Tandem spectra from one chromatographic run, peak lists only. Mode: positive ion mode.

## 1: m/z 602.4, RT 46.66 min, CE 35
584.4 100
510.4 31
583.5 29
221.2 21
492.4 20
394.2 14
566.5 12
222.3 10
393.2 10
509.4 8
491.4 8
287.2 8
301.3 6
209.3 6

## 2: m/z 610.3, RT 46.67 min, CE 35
449.2 100
398.3 96
448.2 73
397.2 68
578.2 27
195.1 17
366.2 13
437.2 13
436.2 11
577.4 10
368.2 10
369.2 9
236.2 9
365.2 9

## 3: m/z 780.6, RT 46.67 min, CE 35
502.6 100
500.1 69
651.5 65
518.1 50
721.4 41
504.7 40
762.3 34
766.4 33
525.5 32
478.2 32
459.1 32
720.6 28
497.3 27
520.4 26

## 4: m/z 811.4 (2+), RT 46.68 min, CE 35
736.7 100
680.5 56
737.5 29
788.5 24
1165.5 18
722.8 15
679.8 14
666.5 13
793.6 10
1164.6 10
1066.4 7
1222.5 6
1166.6 5
723.4 5

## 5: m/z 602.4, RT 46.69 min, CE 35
584.4 100
583.6 44
510.3 29
492.4 23
221.2 22
394.4 16
566.4 15
393.3 14
222.2 12
509.4 11
491.2 10
301.2 9
207.2 6
286.3 6

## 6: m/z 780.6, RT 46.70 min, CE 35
520.3 100
502.2 97
500.7 46
677.0 46
578.7 30
518.2 27
652.2 26
569.1 25
424.1 25
774.4 23
763.4 22
667.2 20
638.4 20
744.5 20

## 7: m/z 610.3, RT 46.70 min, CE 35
449.2 100
398.2 96
397.2 71
448.2 68
578.3 33
195.2 19
366.2 13
437.2 12
369.2 12
365.2 10
436.2 9
236.2 9
577.3 9
368.2 6

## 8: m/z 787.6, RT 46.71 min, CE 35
522.2 100
504.3 64
523.3 31
740.6 26
503.2 21
768.8 19
604.5 17
741.5 15
603.5 14
618.2 14
683.5 13
738.0 11
752.7 9
435.5 9

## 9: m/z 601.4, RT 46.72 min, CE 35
583.3 100
509.3 32
221.2 29
491.3 27
393.2 15
565.2 12
301.3 10
421.3 7
287.2 6
286.3 6
283.3 5
237.3 5
375.4 5
275.2 4

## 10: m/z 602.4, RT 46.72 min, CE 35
584.3 100
583.3 25
510.4 24
221.3 19
492.4 16
566.4 14
509.3 10
394.3 9
222.3 9
491.3 8
393.2 7
287.3 5
302.3 5
207.2 5

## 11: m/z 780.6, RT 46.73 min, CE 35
518.2 100
500.4 98
762.3 87
478.3 87
504.4 86
491.9 67
763.3 54
292.0 54
362.1 50
744.5 47
520.2 42
616.6 40
697.2 36
733.5 34

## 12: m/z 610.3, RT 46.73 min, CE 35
448.2 100
449.2 97
398.2 97
397.2 89
578.3 36
195.1 20
436.2 16
577.2 14
366.3 14
365.2 12
369.3 12
437.2 11
368.2 10
236.2 8

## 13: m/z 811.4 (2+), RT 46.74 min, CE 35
736.8 100
680.2 52
737.4 29
788.5 23
1165.5 19
680.9 15
722.8 15
666.1 14
793.6 9
1066.5 8
1164.5 8
1222.6 7
723.5 6
727.8 5

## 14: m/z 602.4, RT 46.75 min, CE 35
584.4 100
510.3 28
583.3 25
221.1 25
492.4 17
566.4 14
394.3 11
222.2 8
393.2 7
509.2 7
207.3 7
301.2 6
287.3 5
491.2 5

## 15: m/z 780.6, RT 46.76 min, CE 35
638.9 100
502.2 95
510.9 58
762.9 54
500.3 51
518.3 43
597.4 38
752.4 33
739.6 32
478.5 27
314.3 23
679.4 20
504.4 18
320.0 17

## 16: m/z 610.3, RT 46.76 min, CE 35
448.2 100
397.3 92
398.2 41
449.2 41
577.2 17
195.1 15
578.2 15
436.1 14
365.2 10
368.3 7
236.2 6
366.2 6
437.3 5
369.2 4

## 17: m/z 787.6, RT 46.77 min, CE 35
505.3 100
504.4 100
522.5 74
741.4 60
740.5 54
764.6 46
603.4 36
769.5 35
674.5 32
755.3 31
726.1 30
632.4 30
473.6 24
591.1 24

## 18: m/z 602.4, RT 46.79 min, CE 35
584.5 100
583.5 48
510.4 27
221.2 25
492.4 23
509.5 18
566.4 15
394.3 11
491.3 10
393.4 9
222.2 8
287.3 7
301.2 6
286.3 6

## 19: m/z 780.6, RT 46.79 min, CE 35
520.3 100
502.3 47
505.3 47
651.8 46
500.3 43
504.4 38
721.6 32
417.0 22
479.1 21
764.4 21
551.3 20
697.6 19
363.3 18
740.4 13

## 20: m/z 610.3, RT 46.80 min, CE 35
398.2 100
449.2 99
397.2 64
448.2 63
578.4 34
195.2 17
366.2 12
369.2 12
577.5 12
437.1 11
436.3 10
365.3 8
368.2 8
236.2 7

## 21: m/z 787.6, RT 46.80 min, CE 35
505.4 100
504.4 76
769.8 33
522.5 22
487.1 18
520.3 14
523.3 14
308.5 14
506.6 12
741.2 12
605.4 11
608.9 10
333.0 9
654.8 9

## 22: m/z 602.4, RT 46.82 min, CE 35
584.4 100
510.4 24
221.2 18
492.4 16
583.3 13
566.4 11
394.3 10
222.3 9
509.2 8
287.3 6
393.2 6
491.3 6
301.3 5
422.3 5

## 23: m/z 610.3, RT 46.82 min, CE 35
398.3 100
449.2 98
397.2 58
448.2 49
578.1 34
366.3 15
195.1 14
437.2 12
436.3 10
236.2 10
369.2 8
365.1 7
196.1 6
368.2 5

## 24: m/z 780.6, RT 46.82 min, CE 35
500.4 100
722.8 71
518.3 56
502.3 47
520.3 44
634.0 42
762.7 37
652.0 34
504.4 34
479.2 31
382.1 28
651.2 25
369.3 24
505.1 23

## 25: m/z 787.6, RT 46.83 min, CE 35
522.3 100
504.3 98
524.2 35
731.3 33
505.6 32
650.9 30
602.3 26
769.5 25
493.3 25
562.0 25
319.2 23
740.9 23
368.0 19
451.0 18

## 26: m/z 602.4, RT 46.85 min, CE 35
584.4 100
492.3 23
510.4 20
221.2 18
566.3 15
583.5 15
222.2 14
394.3 11
509.5 10
393.2 7
209.2 6
301.2 5
203.2 5
207.2 5

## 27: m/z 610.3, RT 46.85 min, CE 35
398.3 100
449.2 94
448.2 68
397.2 67
578.2 35
195.1 14
366.3 13
437.1 13
436.2 11
369.3 9
577.4 9
365.2 8
236.2 8
196.1 8

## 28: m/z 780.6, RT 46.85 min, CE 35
502.3 100
478.4 68
651.8 47
504.2 45
520.1 45
762.1 30
734.0 29
500.4 23
577.9 23
597.6 21
762.7 17
737.3 17
749.4 17
649.6 16

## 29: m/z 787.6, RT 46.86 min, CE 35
504.6 100
505.4 51
522.1 41
724.3 20
741.7 19
523.2 18
768.3 18
517.1 13
628.3 11
527.3 11
727.6 11
521.4 11
713.4 10
758.0 10

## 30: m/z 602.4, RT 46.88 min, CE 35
584.5 100
510.4 22
583.5 21
221.2 19
492.4 19
566.4 17
393.4 15
491.3 13
509.5 13
222.2 12
302.3 7
394.4 6
422.4 6
301.3 5

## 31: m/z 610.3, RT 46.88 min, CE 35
449.3 100
398.2 96
448.2 74
397.1 71
578.2 32
195.2 16
366.2 14
437.2 13
369.2 11
436.1 11
365.3 10
577.3 9
368.2 8
236.2 6

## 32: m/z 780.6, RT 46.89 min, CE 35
478.4 100
520.2 89
479.3 84
764.8 68
697.0 66
761.5 58
610.6 57
564.1 55
464.3 54
343.2 53
502.1 49
698.4 49
651.4 48
757.4 47

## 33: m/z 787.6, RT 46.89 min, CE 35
504.4 100
741.4 80
522.3 46
505.4 40
768.4 28
609.4 26
444.8 25
503.4 24
769.4 22
645.5 19
368.1 17
720.6 16
727.6 16
448.2 14

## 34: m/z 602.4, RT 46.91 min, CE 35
584.4 100
510.4 32
583.3 28
492.3 21
221.2 19
509.4 13
566.4 12
394.4 12
491.4 10
222.3 7
301.3 7
393.4 6
421.3 5
287.3 5

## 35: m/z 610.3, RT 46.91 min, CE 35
449.2 100
398.2 96
448.3 58
397.2 56
578.3 31
195.2 13
366.3 10
236.2 10
437.1 9
368.2 9
369.2 9
365.1 7
436.2 7
196.1 6

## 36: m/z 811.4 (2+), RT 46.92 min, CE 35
736.9 100
680.2 50
788.5 25
1165.6 18
681.1 17
722.8 15
666.1 14
1164.6 11
793.7 10
737.8 9
1222.6 8
1166.7 7
1066.5 6
794.4 5

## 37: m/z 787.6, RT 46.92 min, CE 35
505.4 100
740.8 96
522.2 84
504.2 81
608.9 69
768.8 56
751.2 45
741.6 28
689.9 28
443.3 23
670.1 22
525.5 21
491.5 18
533.3 17

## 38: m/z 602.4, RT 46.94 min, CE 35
584.4 100
583.5 30
221.2 24
510.3 22
492.5 21
566.4 15
509.2 9
393.4 9
222.2 8
491.3 8
394.4 8
301.2 6
286.3 5
287.4 5

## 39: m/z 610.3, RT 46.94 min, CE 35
398.2 100
449.3 91
448.2 56
397.2 53
578.2 30
195.2 13
437.1 13
366.3 12
436.1 9
369.2 8
368.2 8
365.2 7
236.3 7
196.2 6

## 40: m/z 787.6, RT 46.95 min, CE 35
504.3 100
522.4 29
768.6 13
603.5 11
727.2 10
375.0 10
505.2 10
523.2 10
268.1 8
625.2 7
691.3 7
744.6 6
290.3 5
558.7 5

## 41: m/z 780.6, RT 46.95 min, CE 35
502.4 100
500.1 74
504.3 55
651.6 46
630.5 43
478.4 29
730.2 29
721.2 24
597.4 23
521.2 22
520.5 22
697.1 21
479.3 21
764.6 20

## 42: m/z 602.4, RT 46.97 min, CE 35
584.4 100
510.4 26
583.6 24
492.4 20
221.2 18
566.5 13
509.3 12
222.1 9
394.4 8
301.3 8
491.3 6
207.2 5
393.5 5
548.3 4

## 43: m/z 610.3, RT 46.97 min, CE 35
449.2 100
398.3 100
448.2 66
397.2 55
578.2 33
195.1 17
369.2 13
437.2 11
366.2 11
236.3 10
365.4 8
368.2 7
436.2 7
577.3 7

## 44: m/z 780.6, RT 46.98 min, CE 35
500.3 100
748.4 87
479.6 64
520.5 56
749.3 51
502.1 50
638.5 42
651.3 41
697.5 33
523.3 33
478.2 31
518.2 28
525.4 28
666.2 23

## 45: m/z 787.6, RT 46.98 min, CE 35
504.3 100
553.5 59
505.6 44
522.4 31
523.3 28
625.6 17
306.2 16
741.7 15
586.4 13
548.4 12
506.4 10
731.3 10
740.4 8
291.5 8

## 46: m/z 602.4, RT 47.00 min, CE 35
584.4 100
510.4 31
583.8 23
221.3 19
492.3 19
566.5 17
491.3 9
394.4 8
222.3 8
301.1 6
287.3 6
209.3 6
393.3 5
376.3 5

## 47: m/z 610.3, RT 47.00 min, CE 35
398.2 100
449.2 99
448.2 71
397.2 68
578.3 43
195.2 17
437.1 16
366.1 16
369.2 12
365.2 11
236.3 9
436.1 8
577.2 8
368.2 7

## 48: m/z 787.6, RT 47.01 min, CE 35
504.3 100
522.3 91
740.5 28
333.5 26
741.7 25
680.1 19
767.6 15
267.1 15
526.8 13
539.3 13
674.4 13
251.3 12
656.4 12
441.2 12

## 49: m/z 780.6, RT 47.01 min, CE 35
651.9 100
762.4 53
749.3 51
502.5 50
291.2 46
504.4 43
479.5 35
500.4 28
520.6 28
744.3 26
518.4 25
597.7 20
345.1 20
491.5 19

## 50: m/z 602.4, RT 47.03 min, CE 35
584.4 100
510.4 26
492.4 20
221.2 15
222.3 11
566.5 11
394.3 9
509.3 7
301.3 6
422.3 6
393.6 6
276.3 5
210.2 5
207.2 4

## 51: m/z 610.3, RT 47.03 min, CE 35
398.2 100
449.2 93
448.2 92
397.2 90
578.3 38
195.2 20
577.3 14
366.2 14
365.2 13
437.2 13
436.1 13
368.2 13
369.3 10
236.2 9

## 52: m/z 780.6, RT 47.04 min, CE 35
502.3 100
518.4 76
500.3 71
478.4 64
548.2 55
679.2 54
520.4 50
697.4 47
737.2 43
598.9 43
663.3 28
597.5 25
443.4 22
504.2 20

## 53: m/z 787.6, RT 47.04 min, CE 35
504.4 100
522.2 74
741.5 35
505.3 32
523.4 22
769.5 21
478.3 13
598.6 13
347.2 12
740.5 12
391.2 11
502.4 11
485.1 10
573.9 9

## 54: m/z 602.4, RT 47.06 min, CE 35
584.5 100
510.3 25
492.3 17
583.8 16
221.2 15
566.4 13
394.3 11
222.2 10
301.2 9
509.5 9
287.2 7
393.2 7
491.3 6
391.2 6

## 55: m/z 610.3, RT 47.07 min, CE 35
398.2 100
449.2 96
448.2 78
397.2 67
578.3 36
366.2 16
195.1 15
437.2 15
368.1 12
436.2 11
365.2 11
236.2 9
577.2 8
196.1 8

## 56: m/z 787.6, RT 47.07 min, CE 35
504.3 100
505.4 85
522.3 39
769.6 35
743.6 25
652.0 19
604.0 19
603.2 18
751.7 18
250.5 17
741.7 17
247.3 16
344.4 15
625.5 15

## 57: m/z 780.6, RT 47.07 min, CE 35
520.4 100
697.8 99
500.2 95
683.0 75
478.6 63
638.8 62
518.1 57
762.4 48
702.3 40
425.5 36
652.2 33
575.2 28
597.3 26
262.3 25

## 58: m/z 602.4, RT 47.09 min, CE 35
584.4 100
510.3 34
566.4 22
492.5 18
221.2 15
583.7 14
394.3 12
222.2 9
393.2 9
301.2 6
302.3 5
300.3 5
509.1 5
376.3 5

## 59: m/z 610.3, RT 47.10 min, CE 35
449.1 100
448.2 98
398.2 92
397.2 84
578.3 32
195.1 17
366.3 16
436.2 14
577.3 13
437.2 12
369.2 12
365.2 11
368.2 11
236.2 8

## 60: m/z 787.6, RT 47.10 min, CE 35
504.3 100
769.5 56
522.4 47
505.3 34
740.6 32
523.4 25
655.5 24
548.5 23
553.9 16
672.8 14
701.3 11
451.9 11
604.3 11
363.4 11

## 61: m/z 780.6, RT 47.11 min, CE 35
500.3 100
504.4 91
651.8 75
638.8 75
520.3 56
450.4 47
766.5 42
764.4 41
744.0 40
757.5 40
350.4 39
247.3 36
502.4 32
763.2 25

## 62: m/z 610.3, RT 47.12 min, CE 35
398.3 100
449.2 97
397.2 83
448.2 83
578.2 38
195.2 16
366.2 16
437.2 14
436.3 12
368.2 11
365.2 10
369.2 8
236.3 8
577.2 8

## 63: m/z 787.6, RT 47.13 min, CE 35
504.4 100
522.2 44
505.6 36
523.3 33
502.2 25
553.3 24
741.6 18
673.4 16
526.5 15
658.6 11
744.0 9
387.2 9
524.2 9
478.4 9

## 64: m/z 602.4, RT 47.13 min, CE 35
584.3 100
510.4 25
221.2 21
492.3 17
394.4 14
566.6 10
222.3 10
509.3 7
393.3 6
301.3 6
391.4 5
583.5 5
195.2 4
491.3 4

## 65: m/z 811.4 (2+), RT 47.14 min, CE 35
736.8 100
680.4 58
737.5 28
788.5 26
1165.5 22
723.0 17
793.5 11
666.1 11
1222.5 9
1164.4 8
1066.5 6
666.9 5
1166.5 5
728.0 5

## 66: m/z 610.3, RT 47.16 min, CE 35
449.3 100
398.3 90
397.2 57
448.2 56
578.2 31
195.1 15
437.2 13
366.2 12
369.3 10
368.3 7
577.4 7
436.2 7
236.2 7
196.3 6

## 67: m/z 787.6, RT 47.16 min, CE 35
504.3 100
505.5 45
486.8 40
522.3 35
741.5 32
769.5 19
729.2 16
659.6 16
740.9 15
554.4 14
754.3 13
523.3 12
501.0 12
752.3 11

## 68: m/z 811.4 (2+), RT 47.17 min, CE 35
736.8 100
680.2 52
737.4 33
1165.5 23
666.4 20
680.9 17
722.7 15
788.3 13
793.6 11
789.0 11
1222.5 11
1164.5 9
1066.6 8
723.6 7

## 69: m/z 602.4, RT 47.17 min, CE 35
584.3 100
510.4 28
221.1 24
566.4 17
394.4 16
491.9 11
509.4 9
492.6 8
222.2 7
301.3 7
287.1 7
528.3 7
393.3 7
376.3 6

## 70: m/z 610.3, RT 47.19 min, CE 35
398.2 100
449.2 98
448.2 91
397.2 84
578.3 35
195.1 22
366.2 14
437.2 12
368.2 12
436.2 11
236.1 10
577.3 10
365.2 10
369.2 9

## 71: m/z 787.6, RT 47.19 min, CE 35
522.3 100
523.6 49
504.3 44
505.2 40
462.1 36
769.5 34
581.6 27
571.1 26
674.3 24
429.5 22
646.0 22
741.3 22
308.3 20
707.0 17

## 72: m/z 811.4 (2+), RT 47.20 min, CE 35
736.9 100
680.3 45
788.5 21
666.2 17
1165.5 13
722.7 10
1222.6 8
1066.5 8
793.4 6
1164.6 5
728.0 5
1221.8 4
794.0 4
666.9 4

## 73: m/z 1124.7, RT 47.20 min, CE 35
1066.6 100
1106.6 25
995.6 6
1096.7 4
1038.6 4
1062.6 2
1067.6 1
994.6 1
864.5 1

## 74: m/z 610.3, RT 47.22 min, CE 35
449.2 100
398.2 95
448.1 57
397.2 53
578.3 24
437.2 14
195.2 13
436.2 13
366.3 12
369.2 10
577.5 8
365.4 6
196.2 6
236.3 5

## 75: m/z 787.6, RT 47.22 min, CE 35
504.5 100
769.4 67
522.2 33
505.5 28
741.5 28
646.1 26
501.8 23
519.3 20
368.3 19
446.2 17
455.3 16
443.6 13
498.4 11
603.6 9

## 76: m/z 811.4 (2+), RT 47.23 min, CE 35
736.9 100
680.3 56
1165.6 14
788.3 13
666.2 11
722.8 9
793.7 8
1222.4 8
1166.4 7
737.8 6
1164.7 6
723.5 5
1065.5 5
1066.6 5

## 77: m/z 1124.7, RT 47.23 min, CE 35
1066.5 100
1106.6 24
995.5 7
1096.6 4
1038.6 4
864.5 2
1062.7 2
1067.9 2
949.6 1
899.5 1
863.7 1

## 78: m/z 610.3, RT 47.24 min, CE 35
449.2 100
398.2 84
448.2 59
397.2 55
578.3 38
195.1 16
437.2 14
366.2 13
436.1 9
365.1 8
369.3 7
577.3 6
236.2 6
368.3 5

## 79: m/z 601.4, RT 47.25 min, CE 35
583.3 100
509.4 30
221.2 30
491.2 21
565.4 19
301.3 14
393.3 13
421.4 9
343.4 7
209.2 7
207.1 7
367.2 6
527.5 6
199.3 6

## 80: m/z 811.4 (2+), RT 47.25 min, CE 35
736.7 100
680.2 52
737.4 35
788.6 21
723.0 19
1165.5 19
666.2 14
681.1 9
1222.6 8
793.5 7
1164.5 7
1166.6 7
1066.6 6
728.7 6

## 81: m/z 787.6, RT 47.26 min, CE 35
504.3 100
505.4 69
522.5 48
764.6 25
524.7 25
345.9 21
662.0 19
625.6 17
418.1 16
769.7 15
461.3 15
523.2 15
661.3 15
475.2 14

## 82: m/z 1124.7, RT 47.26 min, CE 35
1066.5 100
1106.6 26
995.6 5
1038.6 4
1096.7 3
864.5 2
1067.6 2
994.8 2
1062.7 1
899.5 1

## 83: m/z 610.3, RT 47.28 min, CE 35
398.3 100
449.2 99
448.2 56
397.2 51
578.2 33
195.1 15
436.2 11
366.2 10
437.2 10
369.2 9
365.3 8
236.2 8
196.2 6
592.1 6

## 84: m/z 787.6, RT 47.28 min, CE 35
504.3 100
523.3 46
505.6 39
522.3 32
741.5 18
603.4 13
759.3 12
502.3 12
494.6 12
594.5 11
645.6 9
317.9 8
520.1 7
554.3 6

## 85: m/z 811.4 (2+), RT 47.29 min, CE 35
736.7 100
680.5 55
737.4 40
788.5 30
1165.5 26
679.8 18
666.2 16
722.7 11
794.0 9
1164.7 9
1066.5 8
1166.5 8
793.3 7
1222.6 6

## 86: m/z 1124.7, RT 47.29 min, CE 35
1066.6 100
1106.6 29
1066.0 20
995.6 7
1096.6 4
1038.6 4
1067.5 3
1062.7 2
864.6 2
899.5 2
994.9 2
882.5 1
863.6 1
949.7 1

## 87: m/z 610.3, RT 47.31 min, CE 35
449.2 100
398.2 91
448.2 53
397.2 50
578.3 37
195.2 13
366.3 11
437.3 10
369.2 9
436.2 9
236.1 8
368.2 6
196.3 6
592.3 5

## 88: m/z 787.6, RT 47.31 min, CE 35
504.3 100
505.3 43
765.2 15
522.4 15
769.4 12
759.5 9
661.6 9
276.4 8
764.0 7
291.1 7
645.9 7
741.5 7
588.9 6
523.2 6

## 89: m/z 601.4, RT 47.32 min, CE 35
583.3 100
509.4 28
221.2 23
491.4 23
565.4 12
393.3 11
375.2 10
429.4 6
527.3 5
207.2 5
547.4 5
367.3 5
239.2 5
263.1 4

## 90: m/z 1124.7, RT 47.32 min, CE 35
1066.6 100
1065.8 28
1106.6 25
995.6 7
1038.6 4
1105.7 4
1096.7 3
864.4 3
994.7 2
1062.6 2
1096.1 2
949.6 1
863.4 1
899.6 1

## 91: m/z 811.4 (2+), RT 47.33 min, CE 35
736.7 100
680.5 48
737.5 27
788.5 25
679.9 20
722.9 18
1165.5 16
666.2 13
793.6 11
1164.5 8
1222.5 8
1066.4 6
1166.6 6
728.1 6

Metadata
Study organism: Spinacia oleracea
Mass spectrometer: LTQ-FT (Thermo Fisher Scientific)
Sample: organism: Spinacia oleracea; tissue: leaf; cultivar: Nihon
Project: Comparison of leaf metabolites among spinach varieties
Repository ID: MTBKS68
